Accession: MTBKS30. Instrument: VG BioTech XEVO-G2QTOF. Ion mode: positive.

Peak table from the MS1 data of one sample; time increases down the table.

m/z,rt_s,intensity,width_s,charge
111.022,294,6.4e2,1,-
609.170,294,5.3e2,2,-
483.207,294,4.0e2,1,-
483.200,295,5.0e2,3,-
439.196,295,3.8e2,1,-
501.214,295,3.7e2,2,-
288.127,295,3.4e2,1,-
545.200,295,3.2e2,1,-
182.985,295,3.1e2,1,-
209.155,295,3.6e2,1,-
609.159,295,3.9e2,1,-
439.201,295,5.5e2,1,1
777.240,295,4.4e2,1,-
439.206,295,3.5e2,2,-
457.210,296,5.6e2,1,-
457.201,296,3.1e2,1,-
620.250,296,3.7e2,1,-
167.107,296,3.4e2,0,-
163.038,296,3.9e2,1,-
509.181,296,4.1e2,1,-
439.195,296,4.1e2,1,-
314.139,296,3.2e2,1,-
350.149,297,3.4e2,1,2
648.213,297,3.9e2,1,-
834.269,297,5.2e2,3,1
834.295,297,4.3e2,2,-
621.249,297,3.7e2,1,-
630.276,298,3.7e2,2,-
630.283,298,4.5e2,0,-
191.146,298,3.2e2,1,-
163.041,298,3.0e2,1,-
128.950,298,3.6e2,1,-
186.956,299,4.2e2,4,-
834.284,299,4.4e2,1,-
186.959,300,3.3e2,2,-
158.003,300,3.2e2,0,-
509.191,300,3.6e2,1,-
627.169,300,2.9e2,1,-
627.179,301,5.5e2,1,-
777.255,301,3.2e2,1,1
416.352,301,3.0e2,1,-
112.018,301,5.1e2,5,-
186.957,301,3.9e2,2,-
158.003,301,3.0e2,1,-
609.166,302,3.5e2,2,-
169.975,302,3.3e2,1,-
171.149,302,4.1e2,3,-
627.169,302,3.4e2,1,-
154.990,302,3.1e2,2,-
128.951,302,3.4e2,2,-
110.020,302,6.1e2,2,-
604.255,303,3.2e2,0,-
112.018,303,3.2e2,3,-
153.126,304,3.2e2,1,-
510.202,304,4.1e2,1,-
627.185,304,3.3e2,1,-
627.156,305,5.4e2,1,-
726.375,305,5.3e2,1,1
765.123,305,3.2e2,2,-
634.223,305,3.2e2,0,-
1151.345,305,3.0e2,2,-
1249.302,305,4.6e2,1,-
545.219,305,4.4e2,1,-
546.201,305,3.4e2,1,-
546.211,306,3.4e2,4,-
169.976,306,3.2e2,2,-
491.173,306,7.3e2,2,-
163.039,306,3.0e2,2,-
191.144,306,7.2e2,3,-
630.273,306,5.2e2,1,-
1256.385,306,4.2e2,1,1
761.147,306,3.2e2,1,-
627.152,306,5.3e2,1,-
763.131,306,4.2e2,3,-
529.187,306,3.1e2,1,-
1256.364,307,4.1e2,1,-
545.209,307,6.7e2,2,-
169.979,307,4.2e2,3,-
627.166,308,3.3e2,1,-
609.165,308,5.7e2,2,-
615.191,308,3.1e2,2,-
254.152,308,3.7e2,3,-
608.147,309,7.9e2,1,-
545.201,309,3.9e2,1,-
491.165,309,4.0e2,1,-
648.170,309,2.9e2,1,-
163.040,309,2.9e2,1,-
128.951,309,4.3e2,3,-
625.169,309,5.6e2,1,-
511.198,310,3.2e2,1,-
609.152,310,4.9e2,2,-
820.295,310,3.9e2,1,-
589.149,311,6.8e2,1,-
642.197,311,4.3e2,1,-
646.258,311,3.6e2,1,-
663.114,311,4.4e2,2,-
492.174,312,7.6e2,4,-
649.192,312,4.4e2,2,-
481.177,312,7.0e2,2,-
169.977,314,4.2e2,6,-
481.186,314,4.6e2,1,-
186.956,314,3.5e2,6,-
724.377,314,2.9e2,1,-
511.182,314,3.3e2,1,-
648.188,314,3.0e2,1,-
611.185,314,3.3e2,1,-
130.967,315,3.7e2,7,-
112.017,315,4.4e2,5,-
154.990,315,3.0e2,2,-
763.256,315,5.4e2,2,-
169.980,315,3.7e2,1,-
110.020,316,5.2e2,5,-
491.161,316,3.2e2,1,-
642.193,316,3.5e2,3,-
155.109,317,3.0e2,3,-
818.281,317,4.2e2,3,-
177.055,317,3.2e2,1,-
491.174,317,3.2e2,2,-
494.187,318,5.9e2,1,-
597.203,318,6.8e2,1,-
818.292,318,3.2e2,1,1
449.193,318,3.3e2,1,-
626.190,318,3.2e2,1,-
467.176,319,3.1e2,1,-
466.195,319,7.7e2,3,-
1140.386,319,3.0e2,1,-
745.139,319,3.8e2,2,-
529.209,319,8.0e2,3,-
1140.363,319,3.4e2,1,-
211.169,319,2.9e2,1,-
1119.361,319,3.7e2,2,1
475.179,319,3.7e2,3,-
573.140,320,4.0e2,2,1
594.141,320,3.0e2,2,-
491.169,320,3.0e2,1,-
749.138,320,3.0e2,0,-
632.180,320,3.5e2,2,-
1119.341,320,3.1e2,1,-
1217.316,320,5.3e2,1,-
647.117,320,3.1e2,0,-
265.177,320,2.9e2,1,-
495.183,320,2.9e2,1,-
1139.348,320,3.9e2,1,1
163.038,320,3.1e2,1,-
747.138,320,5.9e2,2,-
453.263,320,4.7e2,1,-
467.170,320,3.3e2,1,-
631.272,320,3.2e2,1,-
449.196,321,2.9e2,2,-
737.330,321,3.1e2,3,-
747.146,321,4.1e2,2,-
211.167,321,3.0e2,1,-
745.141,321,3.1e2,2,-
466.200,321,3.1e2,1,-
466.185,322,3.1e2,1,-
611.175,322,6.7e2,1,-
737.342,322,3.9e2,2,-
128.953,322,3.1e2,2,-
130.966,322,3.0e2,1,-
1137.344,322,4.2e2,1,-
573.136,322,3.0e2,1,-
509.177,322,3.2e2,1,-
484.212,322,3.2e2,2,1
441.302,322,3.1e2,1,-
725.377,323,3.3e2,2,-
169.977,323,3.1e2,2,-
112.018,323,4.8e2,8,-
595.187,323,4.2e2,2,1
465.186,324,3.6e2,2,-
442.266,324,3.7e2,1,-
186.958,324,3.3e2,1,-
593.156,324,5.1e2,1,-
613.196,325,4.6e2,2,-
483.209,325,3.9e2,1,-
579.189,325,7.0e2,2,-
609.146,325,3.2e2,1,-
186.954,325,3.0e2,1,-
493.183,325,4.2e2,0,1
567.217,326,6.0e2,2,-
130.966,326,4.3e2,1,-
155.105,326,3.2e2,1,-
169.978,326,4.3e2,3,-
130.970,326,3.4e2,1,-
579.195,327,5.0e2,1,-
185.154,328,5.9e2,2,-
130.966,328,3.9e2,2,-
638.199,328,2.9e2,2,-
167.144,328,5.0e2,1,-
153.127,328,3.5e2,1,-
567.216,328,4.2e2,1,-
510.184,328,6.4e2,1,-
513.231,328,3.1e2,1,1
184.985,328,3.1e2,5,-
186.957,328,2.9e2,2,-
466.268,328,6.0e2,2,1
169.086,328,2.9e2,1,-
608.156,329,3.0e2,1,-
169.979,329,4.9e2,1,-
110.020,329,4.7e2,7,-
128.950,329,3.3e2,7,-
510.191,329,7.4e2,2,-
442.266,329,3.3e2,1,-
593.174,329,5.1e2,1,-
169.976,329,4.0e2,1,-
169.983,330,2.9e2,1,-
511.202,330,4.1e2,2,1
667.198,331,3.2e2,1,1
499.202,331,3.8e2,1,-
567.206,331,3.0e2,2,-
511.194,331,3.9e2,4,1
607.139,331,5.1e2,2,-
163.040,331,3.2e2,1,-
593.169,331,4.6e2,1,-
628.156,331,4.5e2,2,-
666.205,332,6.0e2,2,-
568.218,332,5.6e2,1,1
139.112,332,2.9e2,0,-
765.133,332,3.3e2,2,-
503.213,332,3.2e2,3,-
763.153,332,3.0e2,1,-
630.294,332,3.2e2,1,1
569.239,332,3.1e2,1,-
1170.369,333,5.7e2,1,-
763.125,333,4.3e2,0,-
1170.347,333,6.2e2,2,-
1251.289,333,3.5e2,1,1
630.279,333,7.0e2,2,-
209.155,333,3.0e2,0,-
1251.350,333,2.9e2,2,-
1053.376,333,5.3e2,1,-
737.103,333,3.3e2,1,-
630.268,333,7.6e2,2,-
568.231,333,6.7e2,1,-
566.226,333,4.8e2,0,-
763.141,333,5.3e2,3,-
568.215,333,7.1e2,3,-
761.132,333,4.2e2,4,-
763.126,334,4.9e2,1,-
628.167,334,4.8e2,3,-
1053.392,334,3.5e2,1,-
608.145,334,3.4e2,1,-
765.131,334,5.0e2,1,1
547.207,334,6.5e2,1,-
499.196,334,5.9e2,1,-
745.169,334,3.1e2,2,-
1169.345,334,5.3e2,1,-
667.185,334,4.2e2,1,-
525.271,334,6.0e2,3,-
530.206,334,3.1e2,2,1
763.139,334,6.5e2,1,-
609.158,334,3.2e2,3,-
1169.337,334,3.0e2,1,-
765.123,335,3.9e2,1,-
627.185,335,3.3e2,1,-
525.278,335,3.3e2,1,-
761.133,335,3.6e2,1,-
169.979,335,3.4e2,1,-
627.148,335,5.6e2,1,-
763.128,335,4.3e2,1,-
510.176,335,3.2e2,1,-
499.206,336,3.7e2,1,-
666.188,336,5.5e2,2,-
186.955,336,3.0e2,1,-
565.206,336,6.0e2,1,1
565.217,337,3.6e2,1,-
608.162,337,5.5e2,1,-
139.113,337,3.1e2,2,-
674.224,338,5.3e2,1,1
579.189,338,7.1e2,1,-
608.153,338,5.5e2,1,-
626.161,338,4.6e2,1,-
130.966,338,3.9e2,2,-
186.958,338,3.2e2,1,-
153.128,338,3.1e2,3,-
528.196,338,5.2e2,1,-
545.197,338,4.7e2,1,-
169.976,338,4.2e2,2,-
186.954,338,3.0e2,1,-
674.218,339,6.0e2,1,-
589.281,339,3.0e2,1,-
209.155,339,2.9e2,1,-
579.179,340,4.6e2,1,-
625.169,340,4.6e2,2,-
589.271,340,5.7e2,1,-
169.978,340,3.4e2,1,-
130.968,340,3.2e2,2,-
545.203,340,2.9e2,2,-
510.176,340,3.1e2,1,-
491.177,341,3.8e2,1,1
186.958,341,5.0e2,2,-
544.225,342,4.0e2,0,-
607.144,342,4.4e2,1,-
544.214,342,4.1e2,1,-
139.111,342,3.0e2,0,-
539.192,342,3.2e2,2,-
549.217,342,5.8e2,1,-
607.153,343,2.9e2,1,-
636.323,343,5.6e2,3,-
112.016,343,3.8e2,3,-
110.020,343,5.3e2,8,-
493.182,343,4.5e2,1,-
549.208,343,3.7e2,3,-
549.224,343,4.6e2,2,-
504.208,345,6.9e2,2,-
530.201,345,3.6e2,0,-
717.306,345,3.0e2,1,-
606.234,345,6.8e2,2,-
186.956,345,3.4e2,5,-
431.228,346,7.6e2,1,-
690.220,346,5.0e2,1,1
504.212,346,7.5e2,2,-
509.180,346,4.2e2,1,-
184.987,346,3.1e2,1,-
548.209,346,4.6e2,1,-
504.227,347,3.6e2,1,-
169.978,347,4.2e2,3,-
599.207,348,7.8e2,1,-
421.238,348,2.9e2,2,-
579.186,348,3.3e2,1,-
432.224,348,5.8e2,2,-
503.218,348,4.7e2,1,-
130.966,349,3.4e2,2,-
184.984,349,3.1e2,1,-
432.228,349,3.4e2,2,-
531.214,350,2.9e2,1,-
547.209,350,4.4e2,0,-
112.017,350,5.2e2,3,-
632.295,350,3.0e2,1,1
450.229,350,2.9e2,1,-
599.205,350,3.6e2,1,-
450.241,350,3.4e2,1,-
153.129,351,3.4e2,1,-
613.265,351,7.6e2,2,-
285.632,351,4.5e2,1,-
612.179,351,3.7e2,1,-
614.269,351,3.0e2,2,1
613.280,352,6.0e2,1,1
745.126,352,3.1e2,2,1
531.207,352,7.9e2,3,-
1120.330,352,3.4e2,1,-
1217.352,352,3.8e2,1,-
130.965,352,3.0e2,3,-
306.635,352,3.0e2,1,-
749.137,352,4.1e2,1,-
1039.383,352,3.4e2,0,-
1039.423,352,2.9e2,1,-
459.165,352,6.1e2,2,-
1140.344,352,3.7e2,1,-
749.121,352,3.5e2,1,-
1022.384,352,3.0e2,2,-
747.136,353,7.9e2,4,-
1121.363,353,5.2e2,1,-
1039.398,353,6.7e2,2,1
747.120,353,3.4e2,1,-
613.269,353,5.7e2,2,1
591.155,353,4.1e2,1,-
1021.385,353,7.6e2,4,1
1217.318,353,7.7e2,1,1
749.134,353,4.4e2,1,-
509.179,353,3.5e2,3,-
563.194,353,7.1e2,2,-
1122.353,353,3.2e2,1,-
1040.395,354,3.9e2,2,-
513.201,354,4.8e2,2,1
530.201,354,6.1e2,1,-
1039.388,354,5.7e2,1,-
1141.361,354,2.9e2,1,-
749.121,354,4.9e2,1,-
1022.377,354,3.1e2,1,1
1121.391,354,2.9e2,1,-
745.136,355,4.0e2,1,-
748.136,355,3.0e2,1,-
513.198,355,3.5e2,1,-
459.162,355,5.1e2,2,-
1218.308,355,3.9e2,1,-
493.182,355,3.3e2,1,-
747.117,355,3.7e2,1,-
612.155,355,5.9e2,1,-
721.112,356,4.0e2,0,-
530.201,356,3.3e2,1,-
1121.365,356,3.5e2,1,-
1217.313,356,3.1e2,0,-
459.174,356,4.0e2,1,-
749.109,356,3.5e2,1,-
1119.327,356,3.1e2,1,1
643.385,357,3.9e2,1,-
747.123,357,3.6e2,1,-
128.953,357,2.9e2,1,-
563.197,357,3.8e2,1,-
485.218,357,3.0e2,1,-
485.201,357,4.2e2,2,-
909.459,357,3.1e2,2,-
163.039,358,3.2e2,4,-
512.207,358,3.9e2,2,-
511.184,358,7.3e2,1,-
186.957,358,3.1e2,3,-
662.257,358,3.3e2,1,1
130.966,359,3.2e2,2,-
169.977,359,4.5e2,2,-
611.175,359,6.4e2,1,-
